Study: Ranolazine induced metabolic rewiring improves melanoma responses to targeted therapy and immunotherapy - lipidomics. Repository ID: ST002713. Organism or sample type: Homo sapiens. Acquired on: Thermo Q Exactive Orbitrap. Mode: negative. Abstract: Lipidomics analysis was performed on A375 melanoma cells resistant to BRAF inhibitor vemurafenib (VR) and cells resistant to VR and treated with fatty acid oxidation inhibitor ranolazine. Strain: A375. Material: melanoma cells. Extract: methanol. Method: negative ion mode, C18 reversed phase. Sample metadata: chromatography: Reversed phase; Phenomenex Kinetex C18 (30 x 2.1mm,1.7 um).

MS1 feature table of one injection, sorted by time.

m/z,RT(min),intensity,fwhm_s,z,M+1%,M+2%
317.1249,4.69,8.3e4,59,-,-,-
259.0827,4.69,6.5e4,68,-,-,-
359.1358,4.69,4.3e4,57,-,-,-
347.1355,4.69,2.9e4,7,-,-,-
473.2032,4.69,2.9e4,23,-,-,-
315.2180,4.69,2.9e4,7,-,-,-
357.1196,4.69,2.7e4,5,-,-,-
411.2391,4.69,2.6e4,2,-,-,-
455.3388,4.69,2.3e4,2,-,-,-
313.0933,4.69,2.2e4,5,-,-,-
347.2080,4.69,2.1e4,3,-,-,-
285.0986,4.70,5.7e4,63,-,-,-
231.1239,4.70,4.9e4,64,-,-,-
189.0399,4.70,3.6e4,26,-,-,-
273.1711,4.70,3.5e4,19,-,-,-
304.0865,4.70,3.2e4,10,-,-,-
217.0714,4.70,2.9e4,11,-,-,-
391.3061,4.70,2.6e4,3,-,-,-
401.1456,4.70,2.5e4,5,-,-,-
421.1874,4.70,2.3e4,4,-,-,-
201.1129,4.71,9.1e4,103,-,-,-
275.1142,4.71,5.1e4,32,-,-,-
301.2026,4.71,4.5e4,59,-,-,-
271.0830,4.71,4.1e4,60,-,-,-
415.1615,4.71,3.1e4,23,-,-,-
246.1067,4.71,3.0e4,4,-,-,-
289.0936,4.71,2.8e4,4,-,-,-
385.2967,4.71,2.6e4,7,-,-,-
256.2002,4.71,2.5e4,6,-,-,-
389.1467,4.71,2.2e4,3,-,-,-
225.9265,4.71,1.2e5,22,-,-,-
404.1053,4.71,6.9e4,4,-,-,-
360.2397,4.71,5.5e4,5,-,-,-
173.0813,4.71,5.3e4,72,-,-,-
377.0863,4.71,5.1e4,4,-,-,-
303.1092,4.71,5.0e4,63,-,-,-
261.0983,4.71,5.0e4,8,-,-,-
245.0668,4.71,3.7e4,12,-,-,-
343.2494,4.71,3.3e4,21,-,-,-
216.0956,4.71,3.1e4,25,-,-,-
345.1198,4.71,3.0e4,9,-,-,-
203.0557,4.71,2.7e4,8,-,-,-
129.0183,4.71,2.5e4,4,-,-,-
257.0671,4.71,2.3e4,5,-,-,-
260.1223,4.71,2.2e4,5,-,-,-
231.9435,4.72,4.9e4,4,-,-,-
218.8763,4.72,4.3e4,9,-,-,-
189.8610,4.72,3.3e4,22,-,-,-
211.9464,4.72,3.0e4,2,-,-,-
136.8906,4.72,2.8e4,4,-,-,-
203.0921,4.72,2.8e4,9,-,-,-
198.9075,4.72,2.7e4,2,-,-,-
191.8580,4.72,2.3e4,2,-,-,-
341.1095,4.73,1.6e5,4,-,-,-
229.0718,4.73,4.8e4,60,-,-,-
202.9871,4.73,4.7e4,3,-,-,-
145.0497,4.73,4.3e4,32,-,-,-
375.2942,4.73,3.8e4,46,-,-,-
192.9582,4.73,3.8e4,2,-,-,-
190.8588,4.73,3.5e4,3,-,-,-
192.8560,4.73,2.6e4,2,-,-,-
222.9517,4.73,2.5e4,2,-,-,-
277.1297,4.73,2.4e4,8,-,-,-
401.1311,4.73,2.4e4,2,-,-,-
189.0763,4.73,2.3e4,4,-,-,-
219.9775,4.73,6.1e4,4,-,-,-
247.0825,4.73,3.3e4,13,-,-,-
238.9689,4.73,2.6e4,2,-,-,-
185.0452,4.73,2.3e4,6,-,-,-
210.9312,4.73,2.3e4,2,-,-,-
221.0669,4.73,2.1e4,6,-,-,-
299.0066,4.74,4.6e4,2,-,-,-
185.9106,4.74,2.9e4,10,-,-,-
337.2370,4.74,2.8e4,5,-,-,-
175.0605,4.74,2.5e4,8,-,-,-
236.9923,4.74,2.2e4,2,-,-,-
154.9465,4.74,1.8e4,2,-,-,-
243.9532,4.75,9.9e4,7,-,-,-
143.9905,4.75,9.6e4,3,-,-,-
181.9371,4.75,4.0e4,2,-,-,-
288.8978,4.75,2.7e4,2,-,-,-
316.9793,4.75,2.5e4,2,-,-,-
172.9573,4.75,2.1e4,2,-,-,-
144.0269,4.75,1.7e4,3,-,-,-
160.9785,4.75,1.4e4,6,-,-,-
223.0199,4.75,8.0e4,6,-,-,-
305.0236,4.75,7.2e4,6,-,-,-
141.0523,4.75,6.7e4,2,-,-,-
387.0267,4.75,5.1e4,6,-,-,-
200.9447,4.75,4.9e4,4,-,-,-
744.5562,4.75,4.3e4,5,-,-,-
127.0002,4.75,3.6e4,2,-,-,-
291.0078,4.75,2.9e4,2,-,-,-
165.0273,4.75,2.0e4,6,-,-,-
171.0266,4.75,1.9e4,6,-,-,-
285.9232,4.75,1.5e4,4,-,-,-
818.5931,4.76,5.3e4,4,-,-,-
742.5402,4.76,3.0e4,5,-,-,-
305.0600,4.76,1.6e4,5,-,-,-
168.0019,4.77,1.0e5,7,-,-,-
159.9780,4.77,4.0e4,12,-,-,-
174.0013,4.77,1.7e4,10,-,-,-
198.8967,4.78,3.2e4,3,-,-,-
276.8748,4.78,2.2e4,3,-,-,-
748.5292,4.78,1.3e4,3,-,-,-
160.9730,4.79,3.7e4,10,-,-,-
196.9011,4.79,1.9e4,3,-,-,-
183.0041,4.79,1.7e4,15,-,-,-
364.9515,4.79,1.3e4,2,-,-,-
844.6086,4.79,3.4e4,4,-,-,-
282.9486,4.79,2.9e4,5,-,-,-
483.2603,4.79,1.9e4,4,-,-,-
816.5774,4.79,1.9e4,6,-,-,-
410.9876,4.79,1.7e4,6,-,-,-
235.1339,4.79,1.1e4,3,-,-,-
280.2366,4.79,1.1e4,3,-,-,-
788.5460,4.80,1.1e5,6,1,46,19
246.9811,4.80,2.0e4,9,-,-,-
469.0297,4.80,1.9e4,4,-,-,-
345.0160,4.80,1.6e4,6,-,-,-
143.0201,4.80,1.5e4,10,-,-,-
309.2803,4.80,1.4e4,6,-,-,-
810.5287,4.80,1.2e4,4,-,-,-
209.1543,4.80,9.8e3,4,-,-,-
786.5302,4.81,2.1e4,6,1,48,-
152.0344,4.81,9.6e3,4,-,-,-
283.1666,4.81,6.2e4,2,-,-,-
170.1179,4.81,3.5e4,4,-,-,-
211.1084,4.81,2.6e4,3,-,-,-
223.1450,4.81,2.4e4,3,-,-,-
328.9847,4.81,2.1e4,7,-,-,-
226.1448,4.81,2.0e4,4,-,-,-
286.1664,4.81,1.9e4,3,-,-,-
148.0758,4.81,1.6e4,8,-,-,-
200.0924,4.81,1.4e4,4,-,-,-
196.0974,4.81,1.2e4,4,-,-,-
200.1289,4.81,1.1e4,2,-,-,-
269.1509,4.82,3.3e4,2,-,-,-
228.1604,4.82,2.9e4,2,-,-,-
181.0976,4.82,2.1e4,4,-,-,-
188.1286,4.82,2.0e4,9,-,-,-
209.1293,4.82,1.9e4,2,-,-,-
161.0811,4.82,1.8e4,10,-,-,-
174.1129,4.82,1.8e4,4,-,-,-
155.0817,4.82,1.7e4,3,-,-,-
228.1240,4.82,1.7e4,2,-,-,-
183.1133,4.82,1.7e4,3,-,-,-
197.0927,4.82,1.6e4,3,-,-,-
180.1024,4.82,1.3e4,4,-,-,-
139.0866,4.82,1.2e4,3,-,-,-
225.0250,4.82,1.1e4,5,-,-,-
1379.9912,4.82,1.1e4,6,-,-,-
760.5145,4.83,2.8e4,5,1,42,-
834.5303,4.83,2.0e4,7,1,68,-
283.2799,4.83,1.7e4,9,-,-,-
482.2546,4.83,1.7e4,4,-,-,-
303.2334,4.83,2.1e4,10,-,-,-
836.5448,4.83,2.0e4,6,1,83,-
268.2365,4.83,1.3e4,10,-,-,-
387.2756,4.83,1.2e4,14,-,-,-
364.9610,4.84,1.5e4,7,-,-,-
361.2599,4.85,2.5e4,9,-,-,-
431.1924,4.87,1.0e4,6,-,-,-
297.1710,4.87,1.0e4,7,-,-,-
325.0787,4.87,7.7e3,2,-,-,-
445.3537,4.88,1.6e4,9,-,-,-
341.2699,4.88,9.8e3,6,-,-,-
367.9356,4.89,9.6e3,6,-,-,-
271.0827,4.89,8.0e3,2,-,-,-
225.0250,4.89,6.6e3,3,-,-,-
219.0872,4.89,8.2e3,6,-,-,-
174.1128,4.89,7.6e3,5,-,-,-
155.0341,4.90,8.1e3,6,-,-,-
473.2392,4.91,7.1e3,2,-,-,-
401.1819,4.92,1.1e4,5,-,-,-
137.0345,4.93,7.1e3,3,-,-,-
1379.9876,4.93,6.7e3,3,-,-,-
